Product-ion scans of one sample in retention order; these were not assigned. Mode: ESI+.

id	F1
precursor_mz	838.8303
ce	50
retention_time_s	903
mass | Intensity (%)
110.0714 | 100
120.0809 | 58
129.1026 | 57
458.8171 | 36

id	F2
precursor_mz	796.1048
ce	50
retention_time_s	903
mass | Intensity (%)
1492.0953 | 100
2286.2163 | 86

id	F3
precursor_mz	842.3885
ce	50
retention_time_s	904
mass | Intensity (%)
639.7826 | 83
654.3710 | 100

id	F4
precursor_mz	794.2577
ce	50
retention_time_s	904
mass | Intensity (%)
106.1958 | 68
110.0719 | 100
117.6205 | 69
117.6636 | 67
228.4352 | 84
238.6120 | 66
411.1634 | 72

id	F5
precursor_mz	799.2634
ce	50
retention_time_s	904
mass | Intensity (%)
412.2299 | 99
693.3825 | 100

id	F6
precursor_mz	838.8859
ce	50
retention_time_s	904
mass | Intensity (%)
110.0710 | 100
139.6300 | 39
159.0276 | 31
185.5523 | 27

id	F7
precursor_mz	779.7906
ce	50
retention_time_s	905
mass | Intensity (%)
512.2794 | 100

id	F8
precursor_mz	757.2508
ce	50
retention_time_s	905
mass | Intensity (%)
538.2311 | 59
637.3268 | 54
654.3587 | 100

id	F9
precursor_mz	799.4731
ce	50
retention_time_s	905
mass | Intensity (%)
589.2472 | 100
792.7014 | 89

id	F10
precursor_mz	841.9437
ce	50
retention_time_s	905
mass | Intensity (%)
467.1855 | 34
524.2498 | 29
553.3113 | 54
654.3603 | 77
655.3615 | 38
693.3857 | 29
693.8932 | 27
726.3882 | 34
737.4108 | 30
749.4400 | 47
750.4340 | 39
767.4409 | 100
768.4531 | 48
772.4206 | 30
773.4155 | 28
798.4500 | 29
807.4429 | 28
820.4805 | 31

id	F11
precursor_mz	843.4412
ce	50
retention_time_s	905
mass | Intensity (%)
409.7069 | 71
419.4967 | 64
441.1895 | 78
445.4595 | 74
497.2227 | 87
519.5949 | 68
535.0759 | 69
584.2974 | 64
611.7599 | 67
625.2859 | 72
654.3547 | 100
666.3878 | 78
726.8646 | 59
728.3967 | 71
736.4315 | 88
749.4382 | 71
751.7194 | 70
796.3533 | 68

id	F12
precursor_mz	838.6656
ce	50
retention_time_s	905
mass | Intensity (%)
110.0716 | 100
120.0807 | 41
216.9919 | 27
332.7830 | 30

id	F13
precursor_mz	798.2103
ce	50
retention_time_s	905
mass | Intensity (%)
499.4168 | 100
548.0332 | 84
751.3650 | 89
796.3879 | 88

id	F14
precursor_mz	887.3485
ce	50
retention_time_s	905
mass | Intensity (%)
110.0715 | 100
226.7420 | 32
288.2828 | 33
571.6043 | 32

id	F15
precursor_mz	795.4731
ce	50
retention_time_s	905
mass | Intensity (%)
110.0710 | 100
133.9279 | 53
220.2816 | 54
355.0294 | 59

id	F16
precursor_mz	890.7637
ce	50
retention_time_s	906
mass | Intensity (%)
467.1884 | 33
484.2902 | 23
524.2497 | 28
546.2562 | 22
553.3094 | 50
636.8469 | 28
637.3322 | 26
654.3600 | 85
655.3666 | 32
656.3743 | 27
749.4310 | 26
767.4430 | 100
768.4437 | 42
772.4260 | 36
773.4277 | 26
813.4228 | 23
820.4807 | 27
866.5112 | 34

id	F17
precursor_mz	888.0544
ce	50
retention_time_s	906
mass | Intensity (%)
480.0217 | 100
723.7838 | 97

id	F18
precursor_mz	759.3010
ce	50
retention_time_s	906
mass | Intensity (%)
413.6898 | 100
428.0390 | 99

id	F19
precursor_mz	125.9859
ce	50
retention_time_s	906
mass | Intensity (%)
47.2026 | 67
51.5418 | 71
57.7371 | 73
66.0453 | 85
84.9600 | 96
91.7800 | 69
98.4240 | 72
108.0435 | 100

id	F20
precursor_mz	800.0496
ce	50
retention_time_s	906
mass | Intensity (%)
410.6569 | 78
699.0235 | 90
795.4187 | 100

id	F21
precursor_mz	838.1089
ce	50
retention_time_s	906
mass | Intensity (%)
95.7392 | 87
110.0714 | 100
120.0809 | 86
144.2522 | 78
174.6421 | 79
228.4278 | 98
365.5542 | 90
415.3367 | 88

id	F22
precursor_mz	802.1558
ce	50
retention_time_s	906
mass | Intensity (%)
580.3853 | 98
728.1452 | 100
765.8898 | 89

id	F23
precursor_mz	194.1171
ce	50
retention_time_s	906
mass | Intensity (%)
58.0650 | 34
107.0494 | 19
135.0441 | 100
194.1176 | 41

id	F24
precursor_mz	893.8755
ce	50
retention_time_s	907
mass | Intensity (%)
654.3523 | 100
751.1506 | 55
767.4322 | 87
820.5036 | 70

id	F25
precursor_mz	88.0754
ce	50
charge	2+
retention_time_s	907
mass | Intensity (%)
42.9688 | 8
43.0178 | 20
49.6593 | 8
51.1782 | 8
69.6492 | 9
70.0650 | 42
88.0756 | 100
94.5214 | 9
99.0529 | 8
161.3643 | 9

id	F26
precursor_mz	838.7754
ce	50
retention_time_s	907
mass | Intensity (%)
87.9137 | 30
94.1201 | 33
110.0717 | 100
120.0814 | 64
129.1022 | 36
136.0288 | 27
407.3135 | 34

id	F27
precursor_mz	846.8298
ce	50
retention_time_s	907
mass | Intensity (%)
430.3597 | 98
840.4035 | 100

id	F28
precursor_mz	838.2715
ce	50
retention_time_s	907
mass | Intensity (%)
110.0710 | 100
123.6468 | 58
133.8089 | 52
228.4215 | 59

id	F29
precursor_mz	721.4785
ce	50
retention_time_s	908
mass | Intensity (%)
492.1739 | 100
717.2709 | 92

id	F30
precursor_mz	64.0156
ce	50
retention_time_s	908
mass | Intensity (%)
41.8315 | 87
43.3325 | 80
45.2223 | 88
45.6244 | 85
46.2298 | 83
48.1135 | 96
48.8113 | 82
49.8529 | 84
50.2007 | 89
50.9214 | 84
56.1917 | 81
56.4039 | 100
57.3435 | 87
58.7719 | 82
59.0742 | 77
59.2507 | 84
61.1196 | 83
61.9832 | 85

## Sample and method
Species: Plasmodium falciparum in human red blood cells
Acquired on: Thermo Orbitrap Exploris 240
Time: 12 h
Material: red blood cells
Strain: PfD7-GFP
Health: infected
Treatment: vehicle (DMSO)
Sample: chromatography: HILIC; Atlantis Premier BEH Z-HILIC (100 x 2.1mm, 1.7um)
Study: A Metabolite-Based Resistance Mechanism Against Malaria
